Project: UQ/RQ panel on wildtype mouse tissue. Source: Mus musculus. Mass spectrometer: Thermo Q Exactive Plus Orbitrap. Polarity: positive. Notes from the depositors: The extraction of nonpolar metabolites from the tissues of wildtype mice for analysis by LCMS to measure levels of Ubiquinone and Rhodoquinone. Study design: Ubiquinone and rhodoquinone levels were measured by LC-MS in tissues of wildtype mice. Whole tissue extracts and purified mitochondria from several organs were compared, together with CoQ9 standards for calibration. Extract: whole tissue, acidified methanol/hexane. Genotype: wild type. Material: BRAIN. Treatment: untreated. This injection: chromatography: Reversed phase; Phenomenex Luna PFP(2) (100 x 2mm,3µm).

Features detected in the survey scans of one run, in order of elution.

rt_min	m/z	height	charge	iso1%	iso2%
10.99	762.473	3.4e4	-	-	-
10.99	892.449	1.9e4	1	74	-
10.99	847.454	3.0e4	-	-	-
10.99	826.450	2.6e4	-	-	-
10.99	937.437	2.0e4	-	-	-
10.99	800.527	1.9e4	-	-	-
10.99	763.503	1.8e4	-	-	-
10.99	940.436	1.5e4	-	-	-
10.99	843.439	2.4e4	-	-	-
10.99	939.453	2.2e4	-	-	-
10.99	916.453	2.1e4	1	87	-
10.99	843.419	3.2e4	-	-	-
10.99	841.406	2.6e4	-	-	-
10.99	906.609	2.3e4	-	-	-
10.99	945.481	1.6e4	-	-	-
11.00	869.450	3.7e4	-	-	-
11.00	952.391	1.6e4	-	-	-
11.00	821.452	3.8e4	-	-	-
11.00	827.466	1.7e4	-	-	-
11.00	834.239	1.7e4	-	-	-
11.00	861.440	1.6e4	-	-	-
11.00	745.563	1.5e4	-	-	-
11.00	782.443	2.4e4	-	-	-
11.00	943.479	2.3e4	-	-	-
11.00	798.435	1.5e4	-	-	-
11.01	781.448	2.7e4	-	-	-
11.01	838.555	2.6e4	-	-	-
11.01	782.431	2.5e4	-	-	-
11.01	847.457	3.0e4	-	-	-
11.01	938.435	2.1e4	-	-	-
11.01	637.517	2.2e4	-	-	-
11.01	736.541	1.9e4	-	-	-
11.01	877.562	1.8e4	-	-	-
11.01	899.457	1.5e4	-	-	-
11.02	864.441	2.5e4	1	68	-
11.02	841.431	2.5e4	-	-	-
11.02	942.474	1.9e4	-	-	-
11.02	845.445	2.2e4	-	-	-
11.02	907.523	1.6e4	-	-	-
11.02	818.488	2.2e4	-	-	-
11.02	944.478	1.5e4	-	-	-
11.03	846.453	4.0e4	-	-	-
11.03	762.496	3.4e4	-	-	-
11.04	873.447	1.9e4	-	-	-
11.04	942.463	1.8e4	-	-	-
11.04	889.578	1.7e4	-	-	-
11.04	890.631	3.5e4	-	-	-
11.04	900.554	2.8e4	-	-	-
11.04	790.005	1.5e4	-	-	-
11.04	820.622	4.0e4	-	-	-
11.04	903.571	3.2e4	-	-	-
11.04	857.509	2.0e4	-	-	-
11.04	807.575	1.6e4	-	-	-
11.05	854.471	2.0e4	-	-	-
11.05	820.466	3.5e4	-	-	-
11.05	860.530	2.3e4	-	-	-
11.05	819.500	1.8e4	-	-	-
11.05	731.596	1.5e4	-	-	-
11.06	860.545	2.8e4	-	-	-
11.06	858.508	4.1e4	-	-	-
11.06	844.426	2.7e4	-	-	-
11.06	928.754	2.4e4	-	-	-
11.06	845.460	1.8e4	-	-	-
11.06	857.526	2.8e4	-	-	-
11.06	877.561	1.9e4	-	-	-
11.06	861.450	1.5e4	-	-	-
11.06	815.559	1.4e4	-	-	-
11.07	800.536	2.7e4	-	-	-
11.07	784.600	2.3e4	-	-	-
11.07	781.439	1.6e4	-	-	-
11.08	903.599	2.9e4	-	-	-
11.08	906.625	2.3e4	-	-	-
11.08	696.502	1.9e4	-	-	-
11.08	858.501	4.4e4	-	-	-
11.08	826.474	2.2e4	1	68	-
11.08	865.445	2.0e4	-	-	-
11.08	886.570	2.7e4	-	-	-
11.08	810.476	2.3e4	-	-	-
11.08	889.582	1.7e4	-	-	-
11.08	818.499	3.3e4	-	-	-
11.08	853.466	1.8e4	-	-	-
11.09	835.473	3.5e4	-	-	-
11.09	901.562	1.5e4	-	-	-
11.09	868.450	2.0e4	-	-	-
11.09	809.475	2.0e4	-	-	-
11.09	872.454	2.7e4	-	-	-
11.09	736.556	2.0e4	-	-	-
11.10	864.424	3.8e4	-	-	-
11.10	826.462	2.6e4	-	-	-
11.10	858.503	5.1e4	-	-	-
11.10	704.572	3.3e4	-	-	-
11.10	897.472	1.8e4	-	-	-
11.10	826.478	1.7e4	-	-	-
11.10	896.455	1.5e4	-	-	-
11.10	902.568	5.5e4	-	-	-
11.10	860.536	3.1e4	-	-	-
11.10	759.575	2.2e4	-	-	-
11.10	795.568	1.7e4	-	-	-
11.11	784.583	2.1e4	-	-	-
11.11	806.595	3.9e4	-	-	-
